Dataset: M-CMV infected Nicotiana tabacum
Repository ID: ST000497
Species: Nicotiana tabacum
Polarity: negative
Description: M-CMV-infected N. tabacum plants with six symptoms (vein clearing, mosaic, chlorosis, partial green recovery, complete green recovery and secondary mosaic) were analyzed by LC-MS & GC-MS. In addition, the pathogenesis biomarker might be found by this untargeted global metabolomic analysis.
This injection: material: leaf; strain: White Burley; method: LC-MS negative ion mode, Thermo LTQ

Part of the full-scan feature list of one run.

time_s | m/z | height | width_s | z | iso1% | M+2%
239 | 335.2 | 6.3e2 | 22 | - | - | -
239 | 478.7 | 5.7e2 | 9 | - | - | -
239 | 611.2 | 5.5e2 | 5 | - | - | -
240 | 457.3 | 2.0e3 | 2 | - | - | -
240 | 489.3 | 1.4e3 | 2 | - | - | -
240 | 369.2 | 1.3e3 | 3 | - | - | -
240 | 849.5 | 5.2e2 | 5 | - | - | -
240 | 885.4 | 2.1e3 | 4 | - | - | -
240 | 236.5 | 1.1e3 | 4 | - | - | -
240 | 889.0 | 7.7e2 | 3 | - | - | -
240 | 314.5 | 7.6e2 | 11 | - | - | -
240 | 563.2 | 7.4e2 | 2 | - | - | -
240 | 665.2 | 7.2e2 | 3 | - | - | -
240 | 312.5 | 6.2e2 | 6 | - | - | -
240 | 362.2 | 5.5e2 | 6 | - | - | -
240 | 634.5 | 5.2e2 | 6 | - | - | -
240 | 333.3 | 1.9e3 | 2 | - | - | -
240 | 370.4 | 7.7e2 | 10 | - | - | -
240 | 484.5 | 7.3e2 | 10 | - | - | -
240 | 235.0 | 6.5e2 | 5 | - | - | -
240 | 544.6 | 5.6e2 | 5 | - | - | -
240 | 625.4 | 5.3e2 | 11 | - | - | -
241 | 337.3 | 1.4e3 | 2 | - | - | -
241 | 375.2 | 1.1e3 | 4 | - | - | -
241 | 397.1 | 6.5e2 | 6 | - | - | -
241 | 671.5 | 5.5e2 | 3 | - | - | -
241 | 421.1 | 5.3e2 | 23 | - | - | -
241 | 585.3 | 1.5e3 | 4 | 1 | 54 | -
241 | 277.2 | 1.3e3 | 10 | - | - | -
241 | 474.4 | 1.0e3 | 3 | - | - | -
241 | 441.3 | 8.0e2 | 5 | - | - | -
241 | 347.2 | 7.5e2 | 13 | - | - | -
241 | 385.2 | 6.7e2 | 27 | - | - | -
241 | 596.7 | 5.9e2 | 2 | - | - | -
241 | 607.2 | 5.8e2 | 10 | - | - | -
242 | 371.2 | 2.4e3 | 2 | - | - | -
242 | 430.3 | 2.2e3 | 2 | - | - | -
242 | 491.3 | 1.6e3 | 3 | 1 | 40 | -
242 | 272.5 | 1.2e3 | 4 | - | - | -
242 | 372.4 | 1.2e3 | 6 | - | - | -
242 | 476.4 | 5.5e2 | 4 | - | - | -
242 | 111.1 | 1.5e3 | 4 | - | - | -
242 | 451.4 | 8.4e2 | 3 | - | - | -
242 | 501.2 | 8.0e2 | 6 | - | - | -
242 | 439.3 | 6.8e2 | 10 | - | - | -
242 | 673.3 | 6.6e2 | 3 | - | - | -
242 | 238.2 | 6.3e2 | 5 | - | - | -
243 | 457.3 | 5.3e3 | 2 | 1 | 25 | -
243 | 395.3 | 2.6e3 | 2 | 1 | 32 | -
243 | 645.4 | 1.0e3 | 3 | 1 | 54 | -
243 | 564.3 | 9.9e2 | 3 | - | - | -
243 | 479.2 | 8.1e2 | 3 | - | - | -
243 | 565.3 | 7.5e2 | 3 | - | - | -
243 | 306.2 | 7.2e2 | 6 | - | - | -
243 | 444.4 | 5.8e2 | 8 | - | - | -
243 | 265.1 | 3.0e3 | 2 | 1 | 21 | -
243 | 365.2 | 2.1e3 | 2 | - | - | -
243 | 322.4 | 7.9e2 | 2 | - | - | -
243 | 477.3 | 6.9e2 | 12 | - | - | -
243 | 305.2 | 5.6e2 | 20 | - | - | -
243 | 561.2 | 5.5e2 | 8 | - | - | -
244 | 349.0 | 1.7e3 | 2 | 1 | 38 | -
244 | 264.3 | 1.6e3 | 3 | - | - | -
244 | 326.2 | 1.4e3 | 4 | - | - | -
244 | 651.4 | 1.3e3 | 2 | - | - | -
244 | 303.3 | 1.3e3 | 2 | - | - | -
244 | 258.6 | 8.9e2 | 5 | - | - | -
244 | 356.4 | 8.5e2 | 3 | - | - | -
244 | 470.4 | 8.4e2 | 10 | - | - | -
244 | 581.2 | 5.2e2 | 13 | - | - | -
244 | 613.3 | 1.4e3 | 4 | 1 | 58 | -
244 | 220.2 | 1.3e3 | 5 | - | - | -
244 | 401.1 | 1.1e3 | 8 | - | - | -
244 | 282.2 | 1.1e3 | 3 | - | - | -
244 | 490.4 | 7.6e2 | 16 | - | - | -
244 | 298.2 | 6.7e2 | 4 | - | - | -
244 | 633.5 | 6.0e2 | 4 | - | - | -
244 | 665.1 | 5.7e2 | 4 | 1 | 47 | -
245 | 715.1 | 1.1e3 | 9 | - | - | -
245 | 388.6 | 9.1e2 | 14 | - | - | -
245 | 470.6 | 7.1e2 | 5 | - | - | -
245 | 273.1 | 6.8e2 | 6 | - | - | -
245 | 391.0 | 5.7e2 | 6 | - | - | -
245 | 407.3 | 5.6e2 | 18 | - | - | -
245 | 571.3 | 5.4e2 | 5 | - | - | -
245 | 418.3 | 5.2e2 | 2 | - | - | -
245 | 314.1 | 5.2e2 | 3 | - | - | -
245 | 335.2 | 3.3e3 | 3 | 1 | 24 | -
245 | 254.6 | 2.4e3 | 4 | - | - | -
245 | 657.5 | 1.1e3 | 2 | 1 | 55 | -
245 | 621.3 | 7.9e2 | 10 | - | - | -
245 | 714.6 | 7.7e2 | 4 | - | - | -
245 | 515.3 | 6.4e2 | 11 | - | - | -
245 | 535.7 | 5.6e2 | 7 | - | - | -
245 | 435.1 | 5.4e2 | 14 | - | - | -
246 | 702.9 | 2.0e3 | 3 | - | - | -
246 | 656.5 | 9.3e2 | 2 | - | - | -
246 | 352.8 | 6.1e2 | 6 | - | - | -
246 | 383.3 | 6.1e2 | 3 | - | - | -
246 | 465.2 | 5.6e2 | 10 | - | - | -
246 | 662.6 | 5.6e2 | 5 | - | - | -
246 | 558.4 | 5.4e2 | 17 | - | - | -
246 | 372.2 | 5.3e2 | 2 | - | - | -
246 | 459.4 | 2.2e3 | 3 | - | - | -
246 | 655.5 | 1.2e3 | 2 | - | - | -
246 | 659.4 | 7.0e2 | 8 | - | - | -
246 | 486.2 | 5.7e2 | 6 | - | - | -
246 | 353.5 | 5.7e2 | 4 | - | - | -
246 | 360.4 | 5.5e2 | 4 | - | - | -
247 | 472.4 | 1.0e3 | 4 | - | - | -
247 | 294.3 | 8.7e2 | 4 | - | - | -
247 | 543.3 | 6.8e2 | 5 | - | - | -
247 | 342.3 | 6.6e2 | 5 | - | - | -
247 | 473.4 | 1.3e3 | 8 | - | - | -
247 | 521.1 | 9.2e2 | 5 | - | - | -
247 | 493.5 | 7.6e2 | 2 | - | - | -
247 | 713.4 | 7.5e2 | 6 | - | - | -
247 | 739.6 | 6.7e2 | 4 | - | - | -
247 | 394.7 | 5.9e2 | 4 | - | - | -
247 | 618.4 | 5.5e2 | 13 | - | - | -
247 | 647.4 | 5.3e2 | 6 | - | - | -
248 | 935.2 | 2.4e3 | 3 | - | - | -
248 | 545.4 | 2.0e3 | 4 | - | - | -
248 | 272.5 | 1.3e3 | 3 | - | - | -
248 | 897.5 | 1.1e3 | 2 | - | - | -
248 | 712.6 | 9.5e2 | 8 | - | - | -
248 | 509.2 | 6.0e2 | 5 | - | - | -
248 | 615.4 | 4.2e3 | 2 | 1 | 22 | -
248 | 114.1 | 3.2e3 | 187 | - | - | -
248 | 263.2 | 1.9e3 | 3 | - | - | -
248 | 307.2 | 1.4e3 | 3 | - | - | -
248 | 348.1 | 9.0e2 | 1 | - | - | -
248 | 773.3 | 7.1e2 | 3 | - | - | -
248 | 554.2 | 6.0e2 | 3 | - | - | -
248 | 968.8 | 5.8e2 | 3 | - | - | -
249 | 449.2 | 3.5e3 | 2 | - | - | -
249 | 317.2 | 2.4e3 | 3 | - | - | -
249 | 205.1 | 2.0e3 | 4 | - | - | -
249 | 218.0 | 8.9e2 | 4 | - | - | -
249 | 338.4 | 8.7e2 | 4 | - | - | -
249 | 479.0 | 8.1e2 | 4 | - | - | -
249 | 584.7 | 7.5e2 | 12 | - | - | -
249 | 861.4 | 7.0e2 | 2 | - | - | -
249 | 722.4 | 6.6e2 | 9 | - | - | -
249 | 589.4 | 6.3e2 | 9 | - | - | -
249 | 492.8 | 6.3e2 | 4 | - | - | -
249 | 533.1 | 5.4e2 | 7 | - | - | -
249 | 733.0 | 2.7e3 | 2 | - | - | -
249 | 316.2 | 1.4e3 | 3 | - | - | -
249 | 516.7 | 1.3e3 | 2 | - | - | -
249 | 389.2 | 1.1e3 | 9 | - | - | -
249 | 827.4 | 8.0e2 | 3 | - | - | -
249 | 699.2 | 7.3e2 | 4 | - | - | -
249 | 686.7 | 7.3e2 | 5 | 1 | 70 | -
249 | 547.4 | 5.9e2 | 9 | - | - | -
249 | 612.4 | 5.8e2 | 3 | - | - | -
249 | 698.3 | 5.3e2 | 15 | - | - | -
250 | 411.1 | 5.1e3 | 3 | 1 | 36 | -
250 | 365.0 | 3.8e3 | 3 | 1 | 33 | -
250 | 677.5 | 3.2e3 | 1 | 1 | 53 | -
250 | 297.4 | 2.4e3 | 2 | - | - | -
250 | 410.6 | 2.0e3 | 3 | - | - | -
250 | 699.5 | 1.6e3 | 3 | 1 | 53 | -
250 | 341.3 | 1.6e3 | 2 | - | - | -
250 | 296.5 | 1.3e3 | 2 | - | - | -
250 | 447.0 | 9.7e2 | 5 | - | - | -
250 | 535.2 | 8.5e2 | 4 | - | - | -
250 | 721.4 | 8.3e2 | 5 | - | - | -
250 | 742.7 | 6.1e2 | 9 | - | - | -
250 | 741.5 | 5.5e2 | 10 | - | - | -
250 | 799.6 | 5.4e2 | 2 | - | - | -
250 | 154.3 | 3.3e3 | 3 | - | - | -
250 | 433.1 | 1.5e3 | 8 | - | - | -
250 | 295.5 | 1.2e3 | 2 | - | - | -
250 | 671.4 | 8.0e2 | 10 | - | - | -
250 | 820.4 | 6.9e2 | 4 | - | - | -
250 | 753.4 | 6.4e2 | 2 | - | - | -
250 | 440.4 | 5.9e2 | 15 | - | - | -
250 | 957.3 | 5.6e2 | 2 | - | - | -
250 | 693.6 | 5.2e2 | 3 | - | - | -
251 | 98.1 | 2.4e3 | 47 | - | - | -
251 | 615.2 | 1.8e3 | 2 | - | - | -
251 | 443.2 | 8.0e2 | 10 | - | - | -
251 | 532.4 | 7.5e2 | 10 | - | - | -
251 | 607.3 | 7.1e2 | 2 | - | - | -
251 | 505.0 | 7.0e2 | 3 | - | - | -
251 | 660.4 | 6.3e2 | 6 | - | - | -
251 | 819.2 | 6.0e2 | 3 | - | - | -
251 | 424.6 | 5.9e2 | 8 | - | - | -
251 | 808.8 | 5.4e2 | 4 | - | - | -
251 | 596.8 | 5.4e2 | 9 | - | - | -
251 | 778.6 | 5.4e2 | 11 | - | - | -
251 | 497.1 | 5.4e2 | 3 | - | - | -
251 | 803.4 | 1.9e3 | 5 | - | - | -
251 | 489.2 | 1.5e3 | 2 | - | - | -
251 | 541.3 | 1.1e3 | 6 | - | - | -
251 | 401.3 | 1.0e3 | 3 | - | - | -
251 | 405.2 | 9.2e2 | 3 | - | - | -
251 | 501.1 | 5.8e2 | 11 | - | - | -
251 | 493.2 | 5.6e2 | 8 | - | - | -
252 | 250.9 | 1.9e3 | 37 | - | - | -
252 | 323.3 | 1.2e3 | 4 | - | - | -
252 | 347.2 | 1.1e3 | 2 | - | - | -
252 | 336.1 | 1.1e3 | 2 | - | - | -
252 | 764.6 | 8.3e2 | 4 | - | - | -
252 | 514.4 | 5.9e2 | 9 | - | - | -
252 | 599.4 | 1.6e3 | 2 | - | - | -
252 | 600.5 | 1.1e3 | 3 | - | - | -
252 | 314.3 | 7.5e2 | 5 | - | - | -
252 | 725.2 | 6.5e2 | 4 | - | - | -
252 | 421.3 | 5.9e2 | 5 | - | - | -
252 | 609.2 | 5.2e2 | 4 | - | - | -
252 | 595.4 | 5.2e2 | 4 | - | - | -
252 | 287.0 | 1.9e3 | 2 | 1 | 22 | -
252 | 503.4 | 1.4e3 | 2 | - | - | -
252 | 372.6 | 9.3e2 | 8 | - | - | -
252 | 463.4 | 7.1e2 | 4 | - | - | -
252 | 955.8 | 6.3e2 | 3 | - | - | -
252 | 391.3 | 5.9e2 | 4 | - | - | -
253 | 321.2 | 4.0e3 | 2 | 1 | 22 | -
253 | 264.9 | 2.5e3 | 3 | - | - | -
253 | 427.4 | 2.3e3 | 3 | - | - | -
253 | 428.5 | 1.3e3 | 2 | - | - | -
253 | 206.3 | 1.1e3 | 12 | - | - | -
253 | 402.3 | 6.3e2 | 5 | - | - | -
253 | 464.7 | 5.2e2 | 5 | - | - | -
253 | 467.4 | 1.1e3 | 3 | - | - | -
253 | 376.4 | 7.8e2 | 5 | - | - | -
253 | 522.5 | 6.8e2 | 8 | - | - | -
254 | 417.2 | 2.0e3 | 2 | 1 | 44 | -
254 | 627.4 | 1.6e3 | 1 | 1 | 32 | -
254 | 386.8 | 7.7e2 | 7 | - | - | -
254 | 833.5 | 7.3e2 | 5 | - | - | -
254 | 339.3 | 6.2e2 | 15 | - | - | -
254 | 486.8 | 6.1e2 | 4 | - | - | -
254 | 88.3 | 4.4e3 | 7 | - | - | -
254 | 359.2 | 1.1e3 | 8 | - | - | -
254 | 501.5 | 7.5e2 | 8 | - | - | -
254 | 462.4 | 7.4e2 | 9 | - | - | -
254 | 819.3 | 5.7e2 | 2 | 1 | 69 | -
255 | 273.2 | 3.3e3 | 2 | 1 | 26 | -
255 | 236.2 | 2.2e3 | 2 | - | - | -
255 | 195.1 | 1.4e3 | 3 | - | - | -
255 | 356.5 | 1.4e3 | 5 | - | - | -
255 | 357.2 | 1.2e3 | 8 | - | - | -
255 | 655.5 | 5.3e2 | 3 | - | - | -
256 | 449.3 | 1.4e3 | 5 | - | - | -
256 | 821.4 | 1.2e3 | 2 | 1 | 63 | -
256 | 340.3 | 7.6e2 | 5 | - | - | -
256 | 286.4 | 6.1e2 | 8 | - | - | -
256 | 423.1 | 6.1e2 | 6 | - | - | -
256 | 689.4 | 6.0e2 | 3 | - | - | -
256 | 605.0 | 5.7e2 | 9 | - | - | -
256 | 480.3 | 5.5e2 | 11 | - | - | -
256 | 835.5 | 3.5e3 | 2 | 1 | 45 | 15
256 | 326.2 | 5.5e2 | 6 | - | - | -
256 | 674.3 | 5.2e2 | 5 | - | - | -
257 | 335.3 | 3.1e3 | 2 | - | - | -
257 | 531.2 | 1.3e3 | 4 | - | - | -
257 | 619.5 | 1.0e3 | 3 | - | - | -
257 | 153.1 | 4.7e3 | 3 | - | - | -
257 | 399.1 | 3.1e3 | 2 | - | - | -
257 | 96.1 | 2.1e3 | 21 | - | - | -
257 | 337.3 | 1.5e3 | 3 | - | - | -
257 | 618.5 | 1.2e3 | 6 | - | - | -
257 | 531.5 | 1.0e3 | 5 | - | - | -
257 | 500.5 | 5.6e2 | 4 | - | - | -
258 | 451.3 | 3.9e3 | 2 | 1 | 36 | 12
258 | 551.2 | 8.6e2 | 3 | - | - | -
258 | 541.3 | 7.8e2 | 3 | - | - | -
258 | 268.2 | 5.9e2 | 4 | - | - | -
258 | 499.3 | 5.8e2 | 6 | - | - | -
258 | 444.2 | 5.4e2 | 4 | - | - | -
258 | 203.1 | 2.6e3 | 2 | - | - | -
258 | 291.3 | 8.1e2 | 3 | - | - | -
258 | 458.4 | 6.6e2 | 3 | - | - | -
258 | 378.4 | 6.3e2 | 12 | - | - | -
258 | 624.4 | 5.9e2 | 5 | - | - | -
258 | 589.4 | 5.7e2 | 8 | - | - | -
259 | 559.4 | 3.6e3 | 2 | 1 | 43 | -
259 | 455.4 | 1.2e3 | 4 | - | - | -
259 | 196.1 | 9.2e2 | 3 | - | - | -
259 | 354.2 | 8.5e2 | 3 | - | - | -
259 | 361.2 | 7.1e2 | 9 | - | - | -
259 | 387.1 | 6.7e2 | 5 | - | - | -
259 | 454.4 | 5.9e2 | 17 | - | - | -
259 | 498.4 | 5.7e2 | 5 | - | - | -
259 | 537.3 | 5.3e2 | 16 | - | - | -
259 | 487.4 | 2.7e3 | 2 | 1 | 30 | -
259 | 715.1 | 2.1e3 | 2 | - | - | -
259 | 314.3 | 1.7e3 | 2 | - | - | -
259 | 629.5 | 1.6e3 | 2 | 1 | 53 | -
259 | 569.0 | 9.1e2 | 4 | - | - | -
259 | 324.3 | 7.9e2 | 5 | - | - | -
259 | 388.2 | 6.0e2 | 2 | - | - | -
259 | 550.2 | 6.0e2 | 6 | - | - | -
260 | 313.2 | 1.7e3 | 3 | - | - | -
260 | 517.4 | 1.1e3 | 8 | - | - | -
260 | 513.4 | 8.6e2 | 7 | - | - | -
260 | 439.1 | 7.3e2 | 9 | - | - | -
260 | 450.3 | 6.5e2 | 10 | - | - | -
260 | 272.9 | 2.6e3 | 3 | 1 | 20 | -
260 | 383.0 | 1.6e3 | 2 | 1 | 28 | -
260 | 643.4 | 7.7e2 | 22 | - | - | -
260 | 632.5 | 6.6e2 | 4 | - | - | -
261 | 417.2 | 1.4e3 | 3 | - | - | -
261 | 472.1 | 1.2e3 | 2 | - | - | -
261 | 374.3 | 1.2e3 | 3 | - | - | -
261 | 571.3 | 1.0e3 | 8 | - | - | -
261 | 577.2 | 1.0e3 | 3 | - | - | -
261 | 570.2 | 5.9e2 | 2 | - | - | -
261 | 515.4 | 5.7e2 | 8 | - | - | -
261 | 505.3 | 5.7e2 | 15 | - | - | -
261 | 373.1 | 2.1e3 | 4 | - | - | -
261 | 445.3 | 8.5e2 | 9 | - | - | -
261 | 545.4 | 8.0e2 | 7 | - | - | -
261 | 110.1 | 7.8e2 | 12 | - | - | -
261 | 687.4 | 6.1e2 | 15 | - | - | -
261 | 393.1 | 5.8e2 | 11 | - | - | -
262 | 835.4 | 1.4e3 | 2 | - | - | -
262 | 142.2 | 1.3e3 | 17 | - | - | -
262 | 383.4 | 9.1e2 | 2 | - | - | -
262 | 370.5 | 8.3e2 | 8 | - | - | -
262 | 529.4 | 6.4e2 | 33 | - | - | -
262 | 286.8 | 6.1e2 | 6 | - | - | -
262 | 481.2 | 5.7e2 | 6 | - | - | -
262 | 371.3 | 2.0e3 | 3 | 1 | 40 | -
262 | 704.4 | 8.7e2 | 3 | - | - | -
262 | 578.2 | 5.9e2 | 5 | - | - | -
262 | 730.7 | 5.4e2 | 4 | - | - | -
262 | 518.7 | 5.2e2 | 3 | - | - | -
263 | 579.3 | 1.5e3 | 3 | - | - | -
263 | 364.5 | 1.3e3 | 8 | - | - | -
263 | 434.4 | 6.8e2 | 6 | - | - | -
263 | 483.2 | 5.6e2 | 8 | - | - | -
263 | 665.7 | 5.2e2 | 4 | - | - | -
263 | 90.2 | 2.4e3 | 24 | - | - | -
263 | 532.4 | 1.2e3 | 3 | - | - | -
263 | 685.1 | 1.1e3 | 2 | - | - | -
263 | 572.5 | 8.8e2 | 3 | - | - | -
263 | 731.3 | 7.9e2 | 5 | - | - | -
263 | 400.4 | 7.6e2 | 5 | - | - | -
263 | 394.6 | 5.8e2 | 2 | - | - | -
263 | 668.5 | 5.7e2 | 9 | - | - | -
263 | 534.6 | 5.5e2 | 6 | - | - | -
263 | 601.5 | 5.3e2 | 19 | - | - | -
263 | 657.7 | 5.3e2 | 9 | - | - | -
264 | 412.9 | 5.2e3 | 2 | 1 | 28 | 25
264 | 365.3 | 3.3e3 | 5 | 1 | 35 | -
264 | 341.2 | 3.1e3 | 2 | 1 | 29 | -
264 | 367.1 | 2.5e3 | 2 | 1 | 38 | -
264 | 681.4 | 2.2e3 | 3 | 1 | 40 | -
264 | 703.5 | 1.4e3 | 2 | - | - | -
264 | 457.2 | 1.3e3 | 3 | - | - | -
264 | 719.3 | 1.1e3 | 3 | - | - | -
264 | 224.2 | 7.8e2 | 6 | - | - | -
264 | 410.8 | 7.6e2 | 7 | - | - | -
264 | 340.5 | 7.5e2 | 8 | - | - | -
264 | 670.4 | 7.4e2 | 5 | - | - | -
264 | 733.3 | 7.1e2 | 4 | - | - | -
264 | 683.4 | 7.1e2 | 2 | - | - | -
264 | 464.3 | 6.6e2 | 3 | - | - | -
264 | 444.5 | 6.1e2 | 3 | - | - | -
264 | 625.4 | 6.0e2 | 4 | 1 | 64 | -
264 | 365.1 | 3.5e3 | 4 | 1 | 33 | -
264 | 409.3 | 1.7e3 | 3 | - | - | -
264 | 669.6 | 1.4e3 | 2 | 1 | 57 | -
264 | 473.4 | 9.6e2 | 6 | - | - | -
264 | 540.8 | 9.4e2 | 2 | - | - | -
264 | 557.3 | 7.0e2 | 5 | - | - | -
264 | 530.7 | 6.8e2 | 6 | - | - | -
264 | 476.6 | 6.1e2 | 3 | - | - | -
265 | 671.5 | 2.4e3 | 3 | 1 | 47 | 28
265 | 825.3 | 1.8e3 | 3 | 1 | 52 | -
265 | 376.3 | 9.4e2 | 3 | - | - | -
265 | 653.1 | 7.7e2 | 4 | - | - | -
265 | 535.3 | 6.2e2 | 17 | - | - | -
265 | 621.5 | 5.8e2 | 4 | - | - | -
265 | 841.3 | 5.6e2 | 2 | - | - | -
265 | 401.2 | 2.0e3 | 3 | 1 | 27 | -
265 | 251.1 | 1.5e3 | 3 | - | - | -
265 | 215.2 | 1.1e3 | 5 | 1 | 26 | -
265 | 556.6 | 6.5e2 | 9 | - | - | -
265 | 848.4 | 5.8e2 | 2 | - | - | -
265 | 426.4 | 5.6e2 | 13 | - | - | -
265 | 639.7 | 5.3e2 | 5 | - | - | -
266 | 715.0 | 2.9e3 | 3 | - | - | -
266 | 424.9 | 9.6e2 | 3 | - | - | -
266 | 645.5 | 6.6e2 | 4 | - | - | -
266 | 717.2 | 5.6e2 | 11 | - | - | -
266 | 301.2 | 1.4e3 | 3 | 1 | 31 | -
266 | 335.3 | 1.4e3 | 4 | - | - | -
266 | 419.2 | 7.2e2 | 4 | - | - | -
266 | 590.9 | 7.1e2 | 3 | - | - | -
266 | 662.3 | 6.4e2 | 16 | - | - | -
266 | 613.4 | 6.2e2 | 13 | - | - | -
266 | 607.4 | 6.1e2 | 14 | - | - | -
266 | 503.3 | 6.0e2 | 22 | - | - | -
266 | 544.4 | 5.3e2 | 6 | - | - | -
267 | 569.0 | 4.7e3 | 2 | 1 | 22 | -
